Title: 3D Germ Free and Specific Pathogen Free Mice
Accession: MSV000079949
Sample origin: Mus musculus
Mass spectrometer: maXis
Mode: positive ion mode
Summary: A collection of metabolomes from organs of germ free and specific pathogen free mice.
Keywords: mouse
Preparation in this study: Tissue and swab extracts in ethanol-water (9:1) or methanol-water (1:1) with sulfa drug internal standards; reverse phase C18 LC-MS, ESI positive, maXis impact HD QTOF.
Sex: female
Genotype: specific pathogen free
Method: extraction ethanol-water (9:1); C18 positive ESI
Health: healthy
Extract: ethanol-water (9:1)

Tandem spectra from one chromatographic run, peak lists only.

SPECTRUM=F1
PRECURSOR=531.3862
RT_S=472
Product m/z,Relative intensity
531.3870,100
248.8764,15
277.0625,12
311.2573,12
205.0178,12
117.0931,11
212.8994,11
242.2818,11
413.2090,11
213.1112,11
294.0646,11
244.8723,10
340.9140,10
412.3730,10

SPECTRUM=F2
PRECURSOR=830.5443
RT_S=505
Product m/z,Relative intensity
184.0724,100
655.4745,19
185.0827,15
309.8664,15
812.5330,13
723.4491,13
125.0003,12
278.9249,12
392.2474,12
828.4874,12
203.1151,12
438.2957,12
782.8680,11
226.0975,11

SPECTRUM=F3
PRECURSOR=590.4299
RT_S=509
Product m/z,Relative intensity
590.4304,100
224.8854,39
354.2845,35
531.3096,35
349.6527,32
175.1538,32
264.8513,32
233.1730,29
239.9849,29
353.2561,29
346.3376,28
587.5547,28
566.0267,27
231.1225,27

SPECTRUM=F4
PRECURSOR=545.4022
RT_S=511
Product m/z,Relative intensity
545.3998,100
134.0413,15
506.3633,15
247.2169,13
101.0559,12
305.1605,12
375.2354,11
183.1756,10
229.1445,10
269.0770,10
169.0468,10
354.1725,9
119.0847,9
172.0294,9

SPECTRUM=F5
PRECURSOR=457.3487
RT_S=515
Product m/z,Relative intensity
457.3496,100
123.1141,12
197.0617,11
343.2252,11
94.0731,10
290.9202,10
311.2541,9
413.2741,9
400.2847,9
199.0227,8
89.0989,8
204.9241,8
149.1365,7
189.0059,7

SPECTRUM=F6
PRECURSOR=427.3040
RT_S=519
Product m/z,Relative intensity
427.3018,100
425.2866,14
425.2316,13
425.1455,12
177.0110,12
192.1009,11
380.3706,11
131.0867,11
167.0138,11
381.2977,11
137.0592,10
167.0986,10
362.3675,10
387.2284,10

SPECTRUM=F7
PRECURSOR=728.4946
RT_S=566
Product m/z,Relative intensity
685.4315,100
686.4404,38
184.0724,22
175.1302,18
264.1855,18
687.4341,16
728.5033,14
617.0258,14
215.1489,14
245.1802,13
244.1386,12
339.7183,12
117.0934,12
291.2114,11

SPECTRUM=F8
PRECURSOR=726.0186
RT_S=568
Product m/z,Relative intensity
685.4324,100
686.4351,61
186.1201,18
244.1646,17
215.1429,15
687.4363,10
187.1328,8
175.1398,8
101.0999,7
233.1744,7
724.4492,7
195.1434,7
603.4240,7
331.2315,7

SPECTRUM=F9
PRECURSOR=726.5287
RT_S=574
Product m/z,Relative intensity
685.4371,100
686.4382,25
687.4429,14
117.0898,8
175.1303,6
184.0741,6
244.1643,5
186.1250,4
688.0898,4
157.1053,3
451.4481,3
200.1232,3
176.1367,3
684.8567,3

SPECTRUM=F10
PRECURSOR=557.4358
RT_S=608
Product m/z,Relative intensity
557.4404,100
284.8151,23
514.0454,14
404.3546,11
209.1883,11
95.0820,11
196.9719,10
452.0011,10
511.4077,9
515.3221,9
554.3401,9
333.0572,9
98.1003,8
286.0611,8

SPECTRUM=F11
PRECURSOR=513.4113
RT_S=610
Product m/z,Relative intensity
513.4101,100
364.7888,10
175.9518,10
134.0941,9
255.2509,9
262.8492,9
409.7961,9
135.0002,9
359.9453,9
336.8004,9
386.3598,8
115.9599,8
149.1360,8
170.0716,8

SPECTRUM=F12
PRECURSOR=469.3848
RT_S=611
Product m/z,Relative intensity
469.3838,100
204.9208,11
136.1204,10
305.3167,10
221.0831,9
173.1183,8
134.0182,8
425.2845,7
464.5416,7
125.0203,7
417.9945,7
466.5403,7
440.8420,6
144.1559,6

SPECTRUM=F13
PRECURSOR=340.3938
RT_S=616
Product m/z,Relative intensity
340.3929,100
99.0478,17
101.0800,12
112.0843,11
137.0918,11
139.1101,11
158.0835,11
219.2045,9
338.3330,9
159.1200,8
296.3119,8
212.8791,8
338.1558,7
240.2317,6

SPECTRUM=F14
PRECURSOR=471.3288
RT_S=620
Product m/z,Relative intensity
471.3314,100
469.3853,53
284.8118,25
195.0739,15
469.2191,15
267.0168,14
469.3224,14
193.1243,13
184.8907,13
286.8316,12
298.0695,12
354.2211,12
185.8867,12
162.9084,12

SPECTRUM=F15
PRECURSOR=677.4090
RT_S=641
Product m/z,Relative intensity
677.4114,100
674.5070,41
335.2295,22
675.4404,22
371.1612,22
391.0319,21
157.1053,19
203.1321,18
226.9532,18
583.3922,18
247.1983,17
190.9977,17
278.1852,16
117.0888,16

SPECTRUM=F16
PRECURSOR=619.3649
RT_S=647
Product m/z,Relative intensity
619.3655,100
559.5177,26
560.5181,22
617.4544,21
455.1554,19
457.0701,16
564.9636,16
617.2995,16
565.8901,15
445.4536,15
135.0535,15
616.1670,15
264.2642,14
198.8681,14

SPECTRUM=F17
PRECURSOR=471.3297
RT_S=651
Product m/z,Relative intensity
471.3266,100
469.3940,14
109.1012,13
140.9588,12
428.9735,12
469.3185,12
176.0652,11
180.8744,11
185.9001,11
302.1190,11
213.2414,10
427.3159,10
430.7333,10
467.8333,10

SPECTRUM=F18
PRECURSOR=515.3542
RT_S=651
Product m/z,Relative intensity
515.3538,100
513.4068,35
513.3438,18
229.0751,17
253.1434,13
369.2560,13
363.1772,13
360.2170,13
458.1880,13
307.0661,12
381.8019,12
208.8808,11
408.7749,11
411.2590,11

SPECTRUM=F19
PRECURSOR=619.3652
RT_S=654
Product m/z,Relative intensity
619.3627,100
617.3928,27
559.4971,22
175.0432,17
162.0163,16
285.8120,16
615.5707,15
87.0466,15
173.7883,15
481.3437,15
109.1281,15
616.5790,15
140.0657,14
158.9642,14

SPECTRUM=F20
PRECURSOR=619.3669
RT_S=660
Product m/z,Relative intensity
619.3641,100
553.3890,56
313.1821,34
315.1687,21
314.1898,21
559.5299,15
216.9526,15
115.9599,14
472.3327,14
449.3507,13
554.3864,13
616.5809,13
472.2722,13
560.5397,13

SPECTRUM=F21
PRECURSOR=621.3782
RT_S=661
Product m/z,Relative intensity
619.3659,100
313.1832,73
553.3915,57
554.3875,28
345.2135,27
314.1807,21
619.4305,21
573.3563,20
158.9746,17
315.1710,16
53.0727,14
211.1020,14
162.0470,12
193.0830,12

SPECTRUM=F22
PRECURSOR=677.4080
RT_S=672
Product m/z,Relative intensity
677.4052,100
632.4932,15
226.9519,15
134.0138,14
216.9190,14
424.9243,14
339.1606,13
441.1138,13
254.9339,13
281.2905,12
184.8881,12
421.2403,12
427.1194,12
82.9438,12

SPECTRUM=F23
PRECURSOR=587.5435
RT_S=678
Product m/z,Relative intensity
587.5460,100
139.0159,11
200.9502,10
256.9109,10
158.9604,9
87.0446,9
117.0948,8
255.0535,8
371.1561,8
458.8000,8
335.2439,8
220.9554,7
218.9389,7
311.2982,7

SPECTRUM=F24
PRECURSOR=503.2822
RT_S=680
Product m/z,Relative intensity
503.2798,100
457.2826,20
411.2751,18
106.9504,15
501.4702,15
160.9706,15
366.9714,15
111.0658,14
163.0000,14
80.9499,13
365.3320,13
501.3229,13
221.0504,13
353.2562,13

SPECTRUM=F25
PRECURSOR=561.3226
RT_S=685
Product m/z,Relative intensity
561.3224,100
559.5158,98
559.3783,67
310.3103,38
219.9285,20
204.9773,17
233.0816,16
522.7889,16
515.3072,16
216.9290,15
330.8511,15
140.0444,14
158.1406,14
184.8903,14

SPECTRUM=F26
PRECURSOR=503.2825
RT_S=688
Product m/z,Relative intensity
503.2829,100
457.2758,33
458.2812,24
184.8885,20
204.9267,16
413.2737,15
162.9948,15
459.2744,15
190.9757,14
299.1587,14
200.0333,13
148.9834,13
357.1944,13
104.8925,12

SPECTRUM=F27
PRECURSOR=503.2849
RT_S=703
Product m/z,Relative intensity
503.2806,100
457.2757,26
162.9963,20
386.8330,17
501.3733,16
252.1579,14
122.0728,13
358.7812,12
411.2753,12
500.3647,12
257.2558,12
260.9322,12
400.2520,12
134.0251,12

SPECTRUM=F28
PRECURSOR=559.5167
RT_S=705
Product m/z,Relative intensity
559.5176,100
226.9469,25
216.9268,22
158.9622,19
437.2274,16
172.9800,16
310.8438,16
434.5257,16
184.8882,15
80.9447,14
162.0505,14
339.2426,14
106.9692,14
424.1341,14

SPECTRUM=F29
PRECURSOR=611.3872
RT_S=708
Product m/z,Relative intensity
611.3909,100
226.9498,47
412.9139,26
158.9653,22
233.1064,21
303.2640,21
472.7957,20
240.9654,19
609.4206,19
87.0449,18
233.1793,18
311.1204,18
609.7642,17
181.9509,17

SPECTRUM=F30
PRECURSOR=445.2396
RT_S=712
Product m/z,Relative intensity
445.2405,100
341.1898,25
176.0695,22
399.2428,18
90.9773,15
82.9925,15
129.8762,15
226.2437,15
184.8877,13
243.1051,12
353.2299,12
262.8653,11
247.0885,11
386.9774,11

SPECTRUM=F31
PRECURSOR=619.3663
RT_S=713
Product m/z,Relative intensity
619.3625,100
134.0139,28
155.1631,22
352.9620,19
184.9396,18
122.9818,17
269.1459,17
158.9631,16
294.8904,16
348.9402,15
509.2848,15
291.2288,15
215.1242,14
264.2602,14

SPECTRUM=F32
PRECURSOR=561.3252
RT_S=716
Product m/z,Relative intensity
561.3232,100
559.5109,72
559.3817,72
515.3165,36
210.1210,19
134.0182,18
457.2841,17
330.8348,17
206.8861,17
298.9110,17
242.9318,16
282.2766,16
226.9482,16
272.9351,15

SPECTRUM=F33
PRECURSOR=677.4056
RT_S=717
Product m/z,Relative intensity
677.4039,100
652.9627,13
279.0876,13
133.0879,13
344.7636,13
508.3512,12
663.4428,12
414.9602,12
438.7535,12
518.9518,12
424.9608,12
227.9514,11
231.1378,11
276.9299,11

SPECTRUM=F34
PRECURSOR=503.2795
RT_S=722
Product m/z,Relative intensity
503.2831,100
457.2728,47
163.0045,15
90.9772,14
467.2954,14
269.1384,14
170.9670,14
260.1360,13
256.0293,13
461.3117,13
405.0058,12
47.9391,12
373.1121,12
107.9682,12

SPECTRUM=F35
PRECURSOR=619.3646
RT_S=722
Product m/z,Relative intensity
619.3636,100
216.9214,28
276.8764,16
90.9772,14
313.2094,13
397.2465,13
538.9376,13
617.3761,13
574.3658,13
418.9982,13
146.9061,12
350.2286,12
313.9732,12
617.4146,12

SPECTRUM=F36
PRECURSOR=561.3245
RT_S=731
Product m/z,Relative intensity
559.5164,100
561.3253,62
559.3862,49
515.3208,28
516.3195,24
158.9672,22
184.9966,16
176.0697,15
90.9776,15
221.1340,12
242.8922,12
513.3847,12
310.8757,12
333.1743,12

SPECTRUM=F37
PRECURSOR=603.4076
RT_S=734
Product m/z,Relative intensity
603.4075,100
218.9249,17
182.2138,17
181.9482,16
140.8528,15
435.0889,15
482.9771,15
309.1355,14
158.9616,14
282.8194,14
341.1047,14
489.1784,14
343.2337,13
372.2035,13

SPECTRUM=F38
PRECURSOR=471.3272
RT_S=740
Product m/z,Relative intensity
184.8920,100
287.1801,78
365.6822,77
83.0887,74
429.2994,64
202.9934,63
339.0703,63
176.0604,59
343.1454,58
371.1612,58
427.2672,58
429.3818,58
357.2657,56
466.1543,55

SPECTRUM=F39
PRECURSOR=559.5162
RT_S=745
Product m/z,Relative intensity
559.5155,100
158.9632,34
90.9749,25
510.3075,19
515.3182,18
177.0533,16
80.9482,16
225.0348,16
280.9972,16
204.9153,15
120.9860,14
184.8881,14
187.9931,14
226.9502,14

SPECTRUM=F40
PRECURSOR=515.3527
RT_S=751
Product m/z,Relative intensity
515.3546,100
90.9755,23
158.9619,19
513.5051,19
513.4127,18
211.1566,16
512.5368,16
176.0627,15
424.4117,15
283.2585,14
250.9564,14
411.2552,14
184.8906,13
331.1265,13

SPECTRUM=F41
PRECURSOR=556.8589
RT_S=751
Product m/z,Relative intensity
226.9500,100
216.9210,89
90.9755,74
553.8506,67
218.9180,51
352.8910,48
344.9518,37
352.8232,34
555.3095,34
85.0992,33
205.1399,33
157.1176,32
158.9653,32
554.3431,32

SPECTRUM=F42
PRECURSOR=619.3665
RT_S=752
Product m/z,Relative intensity
619.3614,100
573.3652,29
617.4067,21
216.9175,17
137.9214,15
90.9735,13
284.9693,13
555.0046,13
159.0996,13
282.0673,13
226.9303,13
329.0099,13
97.0654,11
230.9986,11

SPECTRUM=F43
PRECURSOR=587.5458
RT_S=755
Product m/z,Relative intensity
587.5464,100
226.9544,20
585.4536,17
158.9652,13
190.9615,13
372.1030,12
420.1587,12
80.9498,12
537.3513,12
330.3126,11
500.2304,11
132.9822,11
164.0365,11
172.0604,11

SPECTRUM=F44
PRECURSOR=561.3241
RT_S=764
Product m/z,Relative intensity
559.5159,100
561.3218,77
559.3768,55
226.9547,27
158.9660,22
237.1140,18
267.2698,17
515.3178,16
218.9274,16
413.0945,16
523.3754,16
329.1719,16
174.0452,15
158.0182,15

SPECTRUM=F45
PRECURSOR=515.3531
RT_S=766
Product m/z,Relative intensity
515.3489,100
469.3144,19
253.0387,14
134.0203,14
398.8488,14
426.8019,14
367.1424,13
444.2619,12
512.5045,12
174.9406,12
264.2722,11
312.0425,11
284.2648,11
132.9913,11

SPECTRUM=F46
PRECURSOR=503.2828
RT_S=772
Product m/z,Relative intensity
503.2812,100
184.8869,25
457.2746,23
458.2804,21
240.1114,17
500.2715,15
399.2400,14
140.0730,14
252.0915,14
135.0030,13
162.0521,13
158.9706,13
163.0035,13
218.0493,13

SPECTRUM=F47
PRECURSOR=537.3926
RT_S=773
Product m/z,Relative intensity
537.3949,100
282.2895,29
282.2773,23
256.2663,17
268.0311,12
489.8553,12
299.3072,10
304.0223,10
135.0016,10
218.9130,10
264.2612,9
284.9056,9
211.0930,9
465.2229,9

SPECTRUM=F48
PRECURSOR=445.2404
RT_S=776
Product m/z,Relative intensity
445.2375,100
399.2354,51
341.1848,20
226.1425,19
199.0786,18
183.0655,17
400.2336,16
240.9686,16
203.0670,14
149.0223,14
319.0526,13
140.9638,12
299.1519,12
273.1653,11

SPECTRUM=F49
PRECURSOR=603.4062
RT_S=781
Product m/z,Relative intensity
537.3930,100
603.4094,47
538.3957,18
300.6702,17
529.8502,15
121.0605,14
438.3380,11
238.1076,11
545.2988,11
191.1270,11
600.3573,11
199.9435,9
601.4098,9
561.4121,9

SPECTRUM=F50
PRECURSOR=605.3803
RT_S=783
Product m/z,Relative intensity
537.3922,100
603.4048,35
538.3967,35
539.3965,19
540.3830,11
537.4490,10
538.4817,8
239.9911,8
134.0228,7
443.7307,7
541.3870,7
210.1555,7
203.1263,7
605.3809,7

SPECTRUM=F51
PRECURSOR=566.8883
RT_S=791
Product m/z,Relative intensity
226.9508,100
158.9638,52
228.9552,16
282.2755,13
162.9989,13
475.3626,12
304.9698,12
311.3380,10
499.1965,10
195.0269,9
357.1794,9
227.9592,9
267.2705,9
293.2097,9

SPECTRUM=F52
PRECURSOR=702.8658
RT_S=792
Product m/z,Relative intensity
226.9525,100
158.9645,23
362.9268,18
294.9421,12
227.9525,6
224.0224,5
431.2174,5
160.9685,5
200.1236,5
87.0469,5
119.0654,5
364.9305,5
133.0836,5
426.8653,5

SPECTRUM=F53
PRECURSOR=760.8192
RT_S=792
Product m/z,Relative intensity
184.0729,100
226.9499,71
420.8859,26
352.9034,24
362.9289,21
541.9020,21
185.0767,15
216.9188,15
488.8689,15
87.0469,14
608.9017,14
697.4838,13
218.9178,13
554.0422,13

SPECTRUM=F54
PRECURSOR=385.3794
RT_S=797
Product m/z,Relative intensity
324.3272,100
325.3274,15
341.1892,14
228.1617,11
240.8544,11
213.9476,11
379.2973,11
113.1306,9
115.9644,9
139.1195,9
272.8400,9
189.0248,9
340.3122,9
257.2273,8
